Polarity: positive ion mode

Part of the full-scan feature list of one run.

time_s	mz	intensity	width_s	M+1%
911	117.964	2.9e1	10	-
912	284.899	5.0e1	18	-
912	165.989	4.3e1	14	-
912	664.616	2.8e1	10	-
912	525.484	2.5e1	4	-
912	674.598	2.3e1	4	-
912	678.646	2.2e1	6	-
912	516.310	1.6e1	4	-
912	550.489	4.6e1	21	-
912	471.301	4.3e1	4	-
912	137.969	2.0e1	6	-
913	515.318	5.0e1	9	-
913	580.538	4.9e1	8	-
913	534.459	4.2e1	3	-
913	590.522	3.8e1	8	-
913	543.154	2.6e1	8	-
913	565.513	2.4e1	7	-
913	492.416	2.3e1	5	-
913	564.503	5.9e1	6	-
913	145.958	5.6e1	18	-
913	496.456	4.2e1	5	-
913	245.876	4.1e1	3	-
913	660.584	3.6e1	10	-
913	470.428	2.1e1	4	-
913	714.626	1.5e1	6	-
913	673.598	1.2e1	4	-
914	553.507	2.3e1	4	-
914	301.132	1.7e1	5	-
914	102.135	1.1e1	9	-
914	693.634	7.5e0	3	-
914	624.583	3.6e1	3	-
914	100.960	2.5e1	6	-
914	686.595	2.2e1	5	-
914	468.423	2.1e1	6	-
915	186.980	5.4e1	4	-
915	551.489	2.6e1	4	-
915	571.554	9.8e0	3	-
915	634.569	3.8e1	4	53
915	582.541	3.7e1	8	-
915	610.567	3.5e1	4	-
915	554.530	3.5e1	5	-
915	549.483	3.1e1	7	-
915	666.623	2.6e1	5	-
915	688.625	2.1e1	5	-
916	540.510	4.4e1	4	-
916	592.524	3.9e1	5	58
916	616.532	3.5e1	4	-
916	672.567	2.6e1	12	-
916	256.903	2.2e1	8	-
916	472.295	2.2e1	5	-
916	659.570	2.0e1	4	-
916	840.441	7.1e0	4	-
916	550.496	5.9e1	4	-
916	578.519	5.9e1	7	-
916	596.554	3.2e1	3	-
916	607.554	2.6e1	7	-
916	595.540	2.4e1	7	-
916	563.509	2.2e1	4	-
916	699.632	1.0e1	4	-
917	592.536	4.9e1	8	-
917	630.549	3.1e1	4	-
917	651.598	2.5e1	3	-
917	286.894	2.4e1	3	-
917	552.500	5.4e1	14	-
917	618.537	3.5e1	9	-
917	642.536	3.0e1	4	-
917	146.981	2.9e1	2	-
917	561.471	2.4e1	4	-
917	525.476	1.6e1	4	-
918	594.557	4.5e1	7	54
918	622.570	4.5e1	4	-
918	498.473	2.6e1	5	-
918	672.604	2.2e1	4	-
918	156.987	2.1e1	4	-
918	839.414	1.4e1	9	-
918	183.957	1.2e1	7	-
918	618.554	5.2e1	14	-
918	520.447	4.5e1	16	-
918	245.873	3.8e1	9	-
918	537.477	2.7e1	9	-
918	633.561	2.3e1	4	-
918	542.516	2.2e1	4	-
918	673.590	2.0e1	4	-
918	573.459	1.8e1	5	-
918	698.600	1.8e1	4	-
918	639.119	1.4e1	5	-
919	550.489	5.4e1	3	-
919	648.580	4.2e1	8	-
919	563.494	3.1e1	8	-
919	617.544	2.2e1	4	-
919	928.158	1.7e1	5	-
919	244.873	9.1e0	5	-
919	588.495	4.8e1	4	-
919	510.467	4.5e1	4	-
919	605.537	2.8e1	4	-
919	117.963	2.3e1	8	-
920	538.493	6.1e1	4	-
920	526.496	4.8e1	11	-
920	534.465	4.3e1	10	-
920	496.449	4.2e1	14	-
920	453.763	2.5e1	7	-
920	555.537	2.2e1	4	-
920	182.190	1.4e1	7	-
920	526.487	4.2e1	5	-
920	518.442	2.3e1	9	-
921	676.620	4.1e1	11	-
921	581.536	3.0e1	20	-
921	678.633	3.0e1	9	-
921	670.588	2.2e1	9	-
921	665.628	2.0e1	5	-
921	559.331	1.9e1	4	-
921	592.545	5.1e1	3	58
921	508.451	4.1e1	15	-
921	644.561	3.8e1	5	-
921	515.314	2.3e1	3	-
921	571.430	1.7e1	8	-
921	682.648	1.1e1	5	-
922	549.474	2.9e1	2	-
922	700.610	2.0e1	10	-
922	686.580	1.8e1	3	-
922	513.487	1.7e1	3	-
922	497.453	1.6e1	7	-
922	655.553	1.4e1	4	-
922	450.342	1.4e1	5	-
922	468.411	1.4e1	5	-
922	600.500	3.9e1	3	47
922	520.458	3.8e1	3	-
922	101.013	3.7e1	26	-
922	638.603	3.7e1	4	-
922	650.600	3.6e1	10	-
922	567.527	3.4e1	8	-
922	652.604	3.0e1	6	-
922	569.546	2.3e1	2	-
922	573.456	2.1e1	3	-
922	927.157	1.6e1	5	-
923	145.955	4.5e1	6	-
923	663.604	2.6e1	5	-
923	527.502	1.8e1	5	-
923	680.651	1.7e1	4	-
923	546.460	3.7e1	6	-
923	574.485	3.6e1	4	-
923	539.499	3.3e1	8	-
923	609.565	3.2e1	11	-
923	637.606	2.3e1	4	-
923	668.553	1.6e1	8	-
923	557.419	1.6e1	4	-
923	683.591	8.5e0	4	-
924	182.960	5.9e1	8	-
924	566.520	5.8e1	7	-
924	223.986	3.7e1	5	-
924	544.448	2.4e1	9	-
924	715.135	2.3e1	27	-
924	556.538	1.9e1	6	-
924	643.554	1.9e1	7	-
924	102.512	1.2e1	16	-
924	510.461	5.8e1	16	-
924	632.555	4.5e1	7	-
924	664.621	3.1e1	5	-
924	146.981	2.5e1	5	-
924	645.566	2.2e1	5	-
924	456.425	1.7e1	9	-
925	618.549	4.9e1	9	-
925	644.552	3.2e1	15	-
925	563.495	3.0e1	4	-
925	631.540	2.4e1	4	-
925	273.159	1.5e1	7	-
925	687.600	1.3e1	4	-
925	556.524	3.3e1	6	-
925	551.497	3.2e1	6	-
925	484.444	3.1e1	7	-
925	539.489	2.7e1	6	-
925	482.435	2.4e1	5	-
925	533.469	1.6e1	4	-
925	967.473	1.2e1	7	-
926	648.585	4.8e1	7	-
926	662.604	3.8e1	4	-
926	142.989	3.6e1	12	-
926	532.450	2.7e1	7	-
926	103.960	1.9e1	4	-
926	540.507	5.8e1	4	38
926	165.988	3.2e1	4	-
926	471.292	3.1e1	4	-
926	509.450	1.8e1	4	-
927	646.564	3.8e1	9	-
927	690.624	3.2e1	3	-
927	384.255	1.8e1	5	-
927	468.420	1.7e1	10	-
927	182.957	4.8e1	5	-
927	658.572	4.1e1	15	-
927	494.439	3.2e1	5	-
927	101.012	3.0e1	18	-
927	535.457	2.5e1	9	-
927	531.212	1.6e1	3	-
927	302.881	1.2e1	4	-
927	748.680	1.1e1	5	-
927	171.148	9.1e0	6	-
928	186.979	5.8e1	12	-
928	634.570	4.4e1	4	-
928	661.571	2.3e1	4	-
928	535.467	2.3e1	7	-
